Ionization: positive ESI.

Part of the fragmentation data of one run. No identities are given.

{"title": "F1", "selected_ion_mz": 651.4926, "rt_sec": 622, "msms": {"81.0308": 5,"117.0895": 6,"311.3346": 11,"312.2652": 5,"369.3702": 6,"648.4488": 9,"648.9615": 5,"649.0117": 12,"651.4915": 999}}

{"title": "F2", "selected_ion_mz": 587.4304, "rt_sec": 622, "msms": {"99.1179": 74,"191.8717": 58,"211.0254": 60,"223.9384": 83,"237.1472": 67,"308.1924": 67,"384.3194": 69,"403.0291": 62,"420.1871": 60,"465.3566": 60,"585.1628": 60,"585.4079": 90,"585.5004": 71,"587.4292": 999}}

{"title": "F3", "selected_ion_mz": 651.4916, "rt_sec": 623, "msms": {"99.1153": 6,"117.0904": 5,"311.3300": 6,"312.2619": 6,"369.3725": 6,"649.0173": 12,"649.5190": 7,"651.4910": 999}}

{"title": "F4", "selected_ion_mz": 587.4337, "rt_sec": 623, "msms": {"79.0528": 47,"117.9591": 56,"137.0545": 47,"271.1486": 56,"306.2501": 60,"339.1363": 52,"364.2846": 54,"558.0209": 61,"584.2331": 50,"584.3878": 56,"585.4453": 154,"585.8692": 50,"585.9309": 50,"587.4340": 999}}

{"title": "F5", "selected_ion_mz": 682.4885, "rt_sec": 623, "msms": {"147.0672": 112,"189.0402": 124,"270.2177": 99,"427.3473": 96,"467.8290": 93,"593.9141": 121,"651.4904": 438,"651.9880": 208,"652.4962": 279,"657.0239": 96,"679.7805": 90,"680.4837": 146,"680.8184": 121,"682.4890": 999}}

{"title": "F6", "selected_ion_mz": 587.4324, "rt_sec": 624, "msms": {"123.0426": 28,"134.0513": 24,"174.0155": 27,"219.1539": 24,"237.1021": 24,"255.1258": 27,"310.3105": 24,"355.1337": 29,"475.9886": 33,"495.3960": 31,"584.9682": 39,"585.0667": 44,"585.3405": 26,"587.4313": 999}}

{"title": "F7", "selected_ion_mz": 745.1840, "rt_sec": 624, "msms": {"99.1241": 589,"117.0923": 999,"131.0746": 518,"137.0537": 749,"173.0767": 678,"271.2200": 535,"312.1945": 642,"518.8278": 535,"649.4260": 535,"651.4993": 642,"671.4586": 732,"687.7897": 838,"706.8118": 642,"742.1793": 571}}

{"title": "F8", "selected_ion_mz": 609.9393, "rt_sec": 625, "msms": {"99.1171": 15,"189.0088": 15,"247.1000": 17,"270.2245": 20,"424.9433": 19,"441.0206": 16,"606.9646": 26,"607.3008": 35,"607.3798": 24,"607.4684": 25,"607.6074": 16,"608.0681": 16,"608.4259": 67,"609.9468": 999}}

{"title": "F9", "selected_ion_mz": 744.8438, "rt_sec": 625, "msms": {"247.0490": 86,"305.8737": 89,"306.2101": 107,"311.2795": 89,"458.8149": 92,"466.3006": 101,"619.4127": 125,"699.4860": 101,"740.1620": 95,"741.3622": 89,"741.5160": 98,"742.5064": 334,"743.1796": 98,"744.8381": 999}}

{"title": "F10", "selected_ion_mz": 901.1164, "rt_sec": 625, "msms": {"187.0366": 84,"311.2860": 72,"408.1283": 72,"651.4872": 65,"727.9531": 67,"744.8489": 77,"807.0485": 70,"841.9051": 120,"842.2166": 77,"864.6874": 86,"879.6487": 70,"898.1921": 70,"898.6184": 98,"901.1077": 999}}

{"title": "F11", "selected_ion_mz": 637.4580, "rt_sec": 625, "msms": {"90.9767": 121,"97.1075": 109,"101.0959": 88,"117.0963": 106,"150.9966": 91,"167.1048": 97,"175.1327": 88,"369.3690": 100,"370.3611": 97,"429.2719": 94,"469.3423": 103,"634.9979": 192,"635.3124": 136,"637.4565": 999}}

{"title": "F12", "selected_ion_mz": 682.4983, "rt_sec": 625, "msms": {"132.9856": 138,"223.0724": 151,"306.2448": 155,"641.4539": 185,"651.4985": 835,"652.0027": 340,"652.5013": 202,"679.4388": 146,"679.4827": 500,"679.9991": 146,"680.1458": 194,"680.4890": 237,"680.6041": 176,"682.4939": 999}}

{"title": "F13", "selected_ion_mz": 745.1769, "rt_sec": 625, "msms": {"206.1723": 64,"273.1841": 68,"538.7091": 64,"560.3563": 80,"687.6190": 93,"728.4915": 88,"734.4659": 88,"741.4570": 66,"741.5170": 95,"741.6227": 76,"742.0123": 68,"743.0253": 70,"743.5498": 109,"745.1779": 999}}

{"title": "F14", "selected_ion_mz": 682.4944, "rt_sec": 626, "msms": {"117.9596": 94,"217.1022": 79,"434.2694": 84,"455.2852": 121,"615.9529": 82,"651.4925": 680,"651.9891": 297,"652.4930": 79,"656.5254": 77,"679.4962": 171,"680.0117": 136,"680.4696": 173,"680.7968": 134,"682.4913": 999}}

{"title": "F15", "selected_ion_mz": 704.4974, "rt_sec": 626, "msms": {"137.0597": 91,"169.1428": 101,"318.9615": 107,"510.1920": 104,"521.2825": 84,"532.3466": 104,"583.4305": 101,"587.9301": 81,"701.3862": 110,"702.4500": 81,"702.4929": 276,"702.8104": 97,"702.9774": 133,"704.5032": 999}}

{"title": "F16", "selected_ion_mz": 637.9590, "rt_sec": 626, "msms": {"81.0316": 868,"101.0978": 360,"233.1779": 794,"241.2057": 377,"311.3200": 458,"369.3723": 999,"370.3736": 426,"389.2601": 319,"429.2898": 409,"431.2993": 319,"485.4626": 409,"487.3156": 352,"511.4057": 442,"635.2944": 319}}

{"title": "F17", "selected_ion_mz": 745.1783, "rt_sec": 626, "msms": {"128.1055": 54,"233.1750": 69,"267.1761": 49,"273.1925": 84,"286.8543": 96,"468.9652": 55,"492.7587": 55,"649.5302": 52,"652.0159": 106,"725.8114": 50,"741.5041": 81,"742.5242": 141,"743.5322": 61,"745.1767": 999}}

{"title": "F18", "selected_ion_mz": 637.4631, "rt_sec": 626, "msms": {"81.0352": 380,"85.0996": 326,"97.0985": 358,"117.0893": 695,"141.1640": 554,"175.1317": 652,"186.1203": 337,"190.0456": 391,"235.1579": 358,"255.1165": 423,"311.3326": 423,"369.3718": 999,"429.2777": 586,"635.9540": 467}}

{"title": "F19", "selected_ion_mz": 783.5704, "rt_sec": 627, "msms": {"115.0755": 85,"217.1083": 107,"285.8623": 118,"299.7556": 91,"380.2457": 91,"574.3341": 93,"739.4976": 85,"780.4916": 184,"780.8013": 104,"781.0130": 110,"781.6171": 195,"781.8003": 85,"782.0428": 545,"783.5660": 999}}

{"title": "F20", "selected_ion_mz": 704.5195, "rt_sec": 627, "msms": {"123.0378": 524,"133.0844": 459,"245.1772": 508,"387.3177": 590,"442.3716": 492,"583.8992": 606,"608.7144": 590,"651.4992": 999,"651.9948": 753,"700.9901": 721,"701.3228": 524,"701.4954": 885,"702.4936": 917,"702.9956": 803}}

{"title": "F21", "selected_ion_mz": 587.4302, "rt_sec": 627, "msms": {"127.1426": 9,"250.1203": 9,"306.2502": 11,"323.1031": 11,"360.0125": 12,"552.2709": 13,"558.0131": 20,"579.8712": 12,"583.8201": 9,"585.2380": 11,"585.3237": 16,"585.3852": 19,"585.4660": 20,"587.4315": 999}}

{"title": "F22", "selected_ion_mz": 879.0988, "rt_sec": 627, "msms": {"130.9638": 156,"283.2568": 161,"514.9562": 166,"745.5510": 255,"798.0182": 161,"810.4486": 172,"815.8814": 161,"857.5458": 156,"875.6107": 276,"876.3066": 182,"876.8023": 177,"877.1179": 218,"877.5927": 177,"879.0994": 999}}

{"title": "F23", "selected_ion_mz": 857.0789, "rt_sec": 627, "msms": {"169.0266": 140,"302.2079": 158,"325.8806": 140,"485.3551": 176,"535.2758": 189,"640.2010": 149,"651.9865": 144,"705.0013": 153,"829.2821": 185,"846.8928": 189,"853.5798": 243,"854.5774": 180,"855.1122": 162,"857.0878": 999}}

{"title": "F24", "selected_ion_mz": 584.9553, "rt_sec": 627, "msms": {"141.0045": 565,"178.9931": 521,"196.0756": 999,"241.2548": 717,"267.1798": 608,"277.2226": 521,"293.1410": 565,"304.9466": 695,"324.8970": 977,"336.1491": 521,"447.2980": 608,"525.3162": 565,"527.4612": 695,"578.2448": 543}}

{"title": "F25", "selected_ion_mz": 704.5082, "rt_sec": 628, "msms": {"85.1032": 104,"166.1358": 97,"232.9397": 108,"536.0605": 108,"651.9849": 205,"701.4934": 275,"701.5406": 212,"702.0383": 139,"702.1441": 191,"702.4719": 209,"702.5421": 282,"702.6409": 209,"702.9561": 143,"704.4988": 999}}

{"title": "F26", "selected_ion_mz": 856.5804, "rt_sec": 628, "msms": {"218.1065": 72,"249.1279": 72,"313.2079": 75,"343.2282": 84,"345.1613": 75,"637.4841": 79,"651.9961": 84,"749.0146": 98,"797.1064": 88,"851.9213": 79,"853.1034": 109,"854.1152": 88,"854.6190": 77,"856.5795": 999}}

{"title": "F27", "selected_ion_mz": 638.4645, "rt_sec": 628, "msms": {"81.0300": 188,"155.1782": 124,"169.1940": 129,"183.2114": 126,"211.0981": 158,"311.3311": 236,"312.2630": 145,"341.2825": 166,"369.3705": 303,"370.3054": 153,"427.4192": 140,"545.3649": 145,"565.4850": 134,"638.4658": 999}}

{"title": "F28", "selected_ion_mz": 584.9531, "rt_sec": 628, "msms": {"99.0810": 999,"123.0427": 519,"125.0760": 577,"136.0483": 519,"175.1321": 519,"217.0334": 653,"241.2505": 692,"270.9781": 749,"299.2993": 864,"313.2013": 768,"325.1649": 596,"387.1675": 519,"581.3347": 538,"582.4167": 596}}

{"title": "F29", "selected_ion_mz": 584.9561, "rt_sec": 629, "msms": {"105.0684": 564,"117.0886": 695,"157.1234": 586,"191.0656": 564,"217.1039": 608,"233.1631": 543,"238.1114": 564,"283.1214": 695,"306.7456": 717,"341.1575": 586,"358.2430": 564,"394.9031": 564,"528.8461": 586,"558.0064": 999}}

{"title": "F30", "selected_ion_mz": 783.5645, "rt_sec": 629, "msms": {"101.0735": 75,"113.1323": 83,"264.1699": 88,"604.4095": 106,"670.9460": 116,"776.0677": 78,"779.5073": 83,"779.5427": 146,"780.5787": 81,"781.3798": 93,"781.5384": 292,"781.5999": 159,"782.0419": 400,"783.5740": 999}}

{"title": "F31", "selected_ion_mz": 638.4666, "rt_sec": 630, "msms": {"81.0329": 181,"85.0980": 120,"117.0942": 222,"233.1897": 122,"253.2910": 209,"270.2176": 126,"311.3313": 268,"312.2674": 177,"341.2821": 120,"369.3737": 401,"370.3834": 137,"431.2975": 103,"635.4108": 111,"638.4677": 999}}

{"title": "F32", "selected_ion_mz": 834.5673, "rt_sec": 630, "msms": {"215.1429": 96,"265.1591": 102,"284.2651": 129,"496.3252": 164,"645.4490": 99,"651.9894": 120,"797.0260": 99,"798.0347": 108,"805.6121": 96,"831.2374": 140,"832.0829": 216,"832.5616": 99,"832.6367": 134,"834.5582": 999}}

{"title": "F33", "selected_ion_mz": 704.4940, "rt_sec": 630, "msms": {"132.9831": 204,"174.0680": 204,"213.0196": 155,"225.0369": 177,"390.0922": 160,"604.9186": 177,"651.4859": 337,"651.9947": 226,"701.4958": 519,"702.0089": 513,"702.5062": 298,"702.6414": 182,"702.8148": 177,"704.5034": 999}}
